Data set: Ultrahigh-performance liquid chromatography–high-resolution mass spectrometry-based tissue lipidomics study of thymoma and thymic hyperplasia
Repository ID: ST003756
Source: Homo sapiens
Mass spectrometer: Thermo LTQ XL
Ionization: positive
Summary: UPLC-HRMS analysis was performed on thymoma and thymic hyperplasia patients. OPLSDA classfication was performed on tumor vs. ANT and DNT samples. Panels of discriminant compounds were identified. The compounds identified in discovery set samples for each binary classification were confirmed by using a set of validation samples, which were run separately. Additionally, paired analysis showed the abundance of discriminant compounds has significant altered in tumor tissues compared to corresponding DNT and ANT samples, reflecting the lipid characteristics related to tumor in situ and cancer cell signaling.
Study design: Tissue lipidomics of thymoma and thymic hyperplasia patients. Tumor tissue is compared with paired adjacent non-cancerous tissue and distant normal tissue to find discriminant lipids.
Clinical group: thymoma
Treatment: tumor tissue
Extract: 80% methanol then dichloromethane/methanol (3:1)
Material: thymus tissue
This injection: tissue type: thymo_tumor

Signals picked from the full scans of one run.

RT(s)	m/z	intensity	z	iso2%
8	102.127	3.0e5	-	-
9	118.086	1.0e5	-	-
12	102.127	2.9e5	-	-
14	177.033	1.3e5	-	-
20	102.127	3.0e5	-	-
26	177.033	1.2e5	-	-
27	1011.742	2.2e5	-	-
27	1011.541	1.8e5	-	-
27	1011.941	1.8e5	-	-
27	1011.340	9.6e4	1	-
27	1012.140	9.1e4	-	-
29	104.104	1.9e5	-	-
30	137.045	5.3e5	-	-
30	116.070	3.9e5	-	-
30	104.102	1.1e5	-	-
31	432.281	2.7e6	1	1
31	476.306	1.3e6	1	1
31	520.331	2.6e5	1	-
31	160.133	2.1e5	-	-
32	104.106	4.3e7	1	-
32	204.123	6.7e6	1	-
32	305.157	5.8e6	1	-
32	344.228	4.8e6	1	-
32	261.131	4.3e6	1	-
32	388.254	4.3e6	1	1
32	349.183	3.6e6	1	-
32	300.202	3.3e6	1	1
32	393.210	2.3e6	1	-
32	105.110	2.3e6	1	-
32	174.938	1.4e6	-	-
32	137.045	1.3e6	1	-
32	158.964	1.0e6	-	-
32	437.235	8.8e5	1	-
32	126.021	8.7e5	-	-
32	239.149	5.1e5	1	4
32	102.127	4.1e5	-	-
32	541.260	3.9e5	1	5
32	114.066	3.0e5	-	-
32	143.048	2.5e5	-	-
32	481.260	2.2e5	-	-
32	283.175	1.4e5	1	-
32	394.211	1.3e5	-	-
32	169.985	9.3e4	-	-
32	525.284	9.0e4	-	-
32	438.237	8.9e4	-	-
33	365.157	1.1e7	1	4
33	409.184	8.9e6	1	3
33	453.210	5.4e6	1	2
33	162.112	5.0e6	1	-
33	497.235	2.1e6	1	2
33	132.076	1.9e6	1	-
33	132.101	1.8e6	1	-
33	246.170	1.5e6	1	-
33	217.105	1.2e6	1	-
33	256.176	1.1e6	1	-
33	118.086	1.0e6	1	1
33	116.070	8.2e5	-	-
33	232.154	6.5e5	1	-
33	146.117	3.6e5	-	-
33	130.159	3.2e5	-	-
33	137.070	3.0e5	-	-
33	147.076	2.5e5	-	-
33	148.003	1.7e5	-	-
33	159.027	1.5e5	-	-
33	185.959	1.4e5	-	-
33	163.977	1.3e5	-	-
33	585.285	1.0e5	1	-
33	182.081	9.5e4	-	-
33	199.990	8.8e4	-	-
34	104.106	4.3e7	1	-
34	321.131	6.6e6	1	4
34	277.105	4.6e6	1	4
34	132.101	1.8e6	1	-
34	166.086	5.2e5	-	-
34	175.001	5.1e5	-	-
34	112.895	2.3e5	-	-
34	170.032	1.6e5	-	-
34	132.076	1.7e6	-	-
34	137.045	1.2e6	1	-
34	233.079	1.0e6	1	3
34	195.122	3.6e5	1	-
34	106.950	2.0e5	-	-
34	170.032	1.7e5	-	-
34	123.055	1.5e5	-	-
34	212.149	1.4e5	-	-
35	162.112	4.6e6	1	-
35	425.136	2.6e6	1	2
35	190.912	6.2e5	-	-
35	122.924	2.8e5	-	-
36	104.106	1.4e7	1	-
36	148.060	4.6e5	-	-
36	426.138	4.2e5	-	-
36	246.243	1.5e5	-	-
36	490.277	9.2e4	1	-
37	453.167	9.3e6	1	4
37	404.207	1.1e6	1	-
37	839.340	7.5e5	1	10
37	188.175	9.3e4	-	-
37	387.179	8.8e4	1	-
38	867.373	3.1e6	1	7
38	518.310	1.9e6	1	2
38	437.192	1.7e5	1	-
39	432.238	1.0e7	1	2
39	318.300	3.5e6	1	1
39	415.211	1.5e6	1	1
39	362.326	5.0e5	1	-
40	274.274	1.8e7	1	1
40	688.477	3.9e5	1	6
41	460.269	5.4e6	1	2
41	230.248	2.9e5	1	-
42	488.298	1.0e5	1	-
43	104.106	6.8e6	-	-
43	126.102	1.9e5	-	-
44	272.258	1.7e5	1	-
45	162.112	2.1e6	-	-
45	302.305	1.2e6	1	-
45	346.331	3.0e5	1	-
46	104.106	5.9e6	1	-
47	132.076	5.0e5	1	-
47	532.383	9.0e4	1	-
48	104.106	4.0e6	1	-
48	568.339	7.6e5	1	-
48	368.425	7.0e5	1	-
48	444.331	2.1e5	1	-
48	488.357	1.3e5	1	-
48	296.258	1.2e5	1	-
49	526.292	3.5e6	1	-
49	468.308	3.1e5	1	-
49	400.305	2.4e5	1	-
49	566.320	1.4e5	1	-
50	544.339	1.0e7	1	5
50	494.324	6.7e5	1	-
50	582.294	2.9e5	1	4
50	1027.575	1.2e5	1	-
50	356.279	1.2e5	1	-
50	424.341	9.4e4	1	-
51	502.292	1.5e7	1	5
51	1003.578	6.0e5	1	8
51	524.273	2.2e5	1	9
51	540.247	1.8e5	1	4
51	1045.623	1.6e5	1	14
52	520.339	5.8e6	1	3
52	570.354	6.4e5	1	2
52	558.293	1.1e5	1	-
52	1021.622	9.2e4	1	-
53	528.307	2.0e6	1	2
53	330.336	1.1e6	1	1
53	478.292	6.6e5	1	1
53	300.289	2.2e5	1	-
53	482.323	1.7e5	1	-
53	546.353	1.7e6	1	2
54	400.342	1.2e6	1	1
54	162.112	7.2e5	-	-
54	504.306	5.3e5	1	3
54	356.352	3.2e5	1	-
54	524.297	1.6e5	1	-
55	572.370	7.4e5	1	3
55	426.357	4.0e5	1	-
57	530.322	2.8e6	1	3
57	534.294	5.0e5	1	3
57	121.122	1.1e5	-	-
58	496.339	3.2e7	1	4
58	991.672	7.9e5	1	9
58	104.106	5.2e5	-	-
58	518.320	2.8e5	1	-
58	1025.653	1.4e5	1	14
59	522.354	8.0e6	1	4
59	1017.685	2.1e5	1	14
59	975.638	1.5e5	1	11
60	480.308	3.1e6	1	2
60	454.292	5.3e5	1	2
60	496.322	1.5e5	1	-
61	548.369	4.3e5	1	3
63	358.367	1.1e6	1	1
63	104.106	5.0e5	-	-
63	480.343	1.9e5	1	-
64	104.106	5.1e5	-	-
64	280.263	5.1e5	1	-
64	510.354	4.7e5	1	-
64	102.127	2.1e5	-	-
64	559.518	1.7e5	1	4
64	601.333	1.5e5	1	4
64	618.360	1.3e5	1	3
65	482.360	1.8e6	1	2
66	508.375	7.8e5	1	2
66	526.312	2.1e5	1	-
66	438.297	1.1e5	1	-
66	377.210	9.4e4	1	8
66	172.115	9.3e4	-	-
66	408.292	9.0e4	1	-
67	428.373	1.2e6	1	1
67	104.106	4.6e5	-	-
67	454.388	2.1e5	1	-
68	102.127	2.2e5	1	-
69	460.268	2.7e5	1	1
69	876.587	9.2e4	2	-
70	854.573	8.9e4	2	-
73	256.263	1.7e5	1	-
73	537.533	1.7e5	1	-
73	121.122	9.3e4	-	-
